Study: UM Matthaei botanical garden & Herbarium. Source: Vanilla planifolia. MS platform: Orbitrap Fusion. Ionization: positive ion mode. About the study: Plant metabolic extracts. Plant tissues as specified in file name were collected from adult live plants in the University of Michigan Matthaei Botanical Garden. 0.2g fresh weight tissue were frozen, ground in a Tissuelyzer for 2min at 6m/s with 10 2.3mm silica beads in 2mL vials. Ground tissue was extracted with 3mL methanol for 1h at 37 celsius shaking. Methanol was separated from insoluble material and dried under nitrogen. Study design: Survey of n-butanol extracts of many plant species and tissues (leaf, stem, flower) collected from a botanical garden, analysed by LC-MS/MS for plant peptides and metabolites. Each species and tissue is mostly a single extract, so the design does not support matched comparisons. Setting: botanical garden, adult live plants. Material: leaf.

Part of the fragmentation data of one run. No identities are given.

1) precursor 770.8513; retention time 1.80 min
DOMINANT: m/z 226.9514
MAJOR: m/z 362.9261
MINOR: m/z 158.9642,430.9136
TRACE: m/z 294.9394,498.9014

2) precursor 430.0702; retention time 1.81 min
DOMINANT: m/z 294.0947
MAJOR: m/z 90.9772
MINOR: m/z 158.9641
TRACE: m/z 316.0759

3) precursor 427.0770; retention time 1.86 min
DOMINANT: m/z 261.0281
MAJOR: m/z 279.0386,321.0497
MINOR: m/z 189.0079,201.0079,219.0187,243.0171,265.0238,291.0385,427.0761
TRACE: m/z 158.9965,170.9973,177.0074,231.0183,237.0285,247.0135,261.0563,273.0293,309.0508,333.0483,351.0609,399.0826

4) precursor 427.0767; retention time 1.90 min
DOMINANT: m/z 261.0282
MAJOR: m/z 279.0384,321.0500
MINOR: m/z 189.0081,219.0187,243.0185,265.0245,291.0389,427.0759
TRACE: m/z 63.0805,158.9968,170.9969,177.0073,201.0074,209.0165,237.0291,239.1878,247.0135,273.0291,279.0663,283.0341,333.0477,351.0618

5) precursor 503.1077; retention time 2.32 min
DOMINANT: m/z 279.0388
MAJOR: m/z 261.0281,427.0913
MINOR: m/z 237.0284
TRACE: m/z 219.0181,457.1003

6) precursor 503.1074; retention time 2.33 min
DOMINANT: m/z 279.0389
MAJOR: m/z 261.0285,427.0914,457.1003
MINOR: m/z 219.0184,237.0297
TRACE: m/z 66.0162,113.1359,279.0704,321.0917,394.7047,417.2094

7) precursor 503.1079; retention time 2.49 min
DOMINANT: m/z 279.0387
MAJOR: m/z 261.0277,427.0911
MINOR: m/z 219.0174,237.0284,307.0333
TRACE: m/z 297.0491,337.0528

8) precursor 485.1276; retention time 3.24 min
DOMINANT: m/z 323.0736,485.1204
MINOR: m/z 185.0422,203.0530
TRACE: m/z 180.9930,186.7976

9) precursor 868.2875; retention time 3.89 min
DOMINANT: m/z 121.0286
MAJOR: m/z 283.0812
MINOR: m/z 107.0495,139.0389,265.0704
TRACE: m/z 127.0393,247.0603,385.0909,403.1028,565.1556

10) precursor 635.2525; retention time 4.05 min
DOMINANT: m/z 635.2585
MINOR: m/z 411.2002,473.2006
TRACE: m/z 58.0084,186.2298,511.3836,518.9266

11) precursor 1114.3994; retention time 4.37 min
DOMINANT: m/z 207.0652
MINOR: m/z 107.0495,369.1179
TRACE: m/z 175.0392,351.1069

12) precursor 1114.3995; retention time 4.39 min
DOMINANT: m/z 207.0653
MINOR: m/z 107.0496,369.1184
TRACE: m/z 121.0288,147.0448,175.0397,351.1097,747.1221

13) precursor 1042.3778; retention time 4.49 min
DOMINANT: m/z 121.0286
MAJOR: m/z 107.0495,283.0812
MINOR: m/z 139.0390,265.0706,445.1336
TRACE: m/z 127.0392,145.0495,389.1225

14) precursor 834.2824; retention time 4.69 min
DOMINANT: m/z 107.0495,268.0815
MAJOR: m/z 374.1234
TRACE: m/z 124.0394,250.0713

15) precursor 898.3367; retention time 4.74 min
DOMINANT: m/z 209.0808
MAJOR: m/z 107.0495
MINOR: m/z 177.0547,181.0860,193.0863,223.0595,329.1025
TRACE: m/z 149.0595,153.0908,167.0705,191.0705,285.1114,297.1129,315.1218

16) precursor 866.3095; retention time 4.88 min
DOMINANT: m/z 107.0495,121.0286,283.0812
MINOR: m/z 139.0389,265.0705
TRACE: m/z 97.0286,127.0393,145.0500

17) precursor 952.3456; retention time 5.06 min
DOMINANT: m/z 207.0653
MINOR: m/z 107.0495,369.1176
TRACE: m/z 351.1082

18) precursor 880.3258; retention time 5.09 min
DOMINANT: m/z 107.0495,121.0286,283.0812
MINOR: m/z 139.0389,265.0706
TRACE: m/z 127.0393

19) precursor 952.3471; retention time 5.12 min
DOMINANT: m/z 207.0652
MINOR: m/z 107.0495,369.1182
TRACE: m/z 175.0395,313.1058,351.1081

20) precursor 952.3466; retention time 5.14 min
DOMINANT: m/z 207.0652
MINOR: m/z 107.0494,369.1176
TRACE: m/z 177.0555,288.9915,313.1074,351.1085,442.4987,701.3714

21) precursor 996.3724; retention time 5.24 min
DOMINANT: m/z 207.0651
MINOR: m/z 107.0495,351.1072,369.1172
TRACE: m/z 137.0598,175.0388,181.0494,189.0548

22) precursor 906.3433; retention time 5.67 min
DOMINANT: m/z 137.0597
MAJOR: m/z 107.0495,131.0491
MINOR: m/z 149.0597,293.1020
TRACE: m/z 179.7866,239.1066,275.0918,430.3241,436.3318,688.2743

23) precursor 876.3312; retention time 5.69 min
DOMINANT: m/z 107.0495,131.0491,293.1017
MAJOR: m/z 149.0598
MINOR: m/z 275.0911
TRACE: m/z 388.9077

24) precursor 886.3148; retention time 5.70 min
DOMINANT: m/z 257.0806,287.0912
MAJOR: m/z 289.1069
MINOR: m/z 149.0600,259.0960
TRACE: m/z 85.0289,119.0497,229.0861,405.1342,419.1311,449.1448,634.6216

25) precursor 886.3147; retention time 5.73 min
DOMINANT: m/z 257.0807,287.0912
MAJOR: m/z 289.1071
MINOR: m/z 149.0596,259.0961
TRACE: m/z 119.0494,229.0866,405.1315

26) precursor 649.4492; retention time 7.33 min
DOMINANT: m/z 177.0883,223.1301
MAJOR: m/z 193.1196,207.0988,253.1407
TRACE: m/z 59.0498,131.1069,269.1719,283.1522,297.1663,299.1832,369.2243

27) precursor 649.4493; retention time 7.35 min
DOMINANT: m/z 177.0883,223.1301
MAJOR: m/z 193.1197,207.0989,253.1407
TRACE: m/z 59.0500,131.1071,269.1716,283.1514,299.1820,369.2238

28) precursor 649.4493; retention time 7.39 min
DOMINANT: m/z 177.0883,223.1301
MAJOR: m/z 193.1197,207.0989,253.1407
TRACE: m/z 59.0499,131.1069,269.1718,283.1531,299.1822,369.2252

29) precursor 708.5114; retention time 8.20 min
DOMINANT: m/z 495.2656,551.3281,607.3907
MAJOR: m/z 663.4532
MINOR: m/z 439.2026

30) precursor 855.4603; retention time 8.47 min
DOMINANT: m/z 577.2354,599.2194,855.4600
MINOR: m/z 282.9800,283.0186,300.9900,313.2741,335.2590,595.2492
TRACE: m/z 91.9980,95.0863,184.0738,201.0082,242.9832,246.9599,264.9696,305.9957,317.1805,321.2047,341.0197,347.2529,359.0320,500.3115,567.9556,595.4719,617.2327,618.2549,745.8163
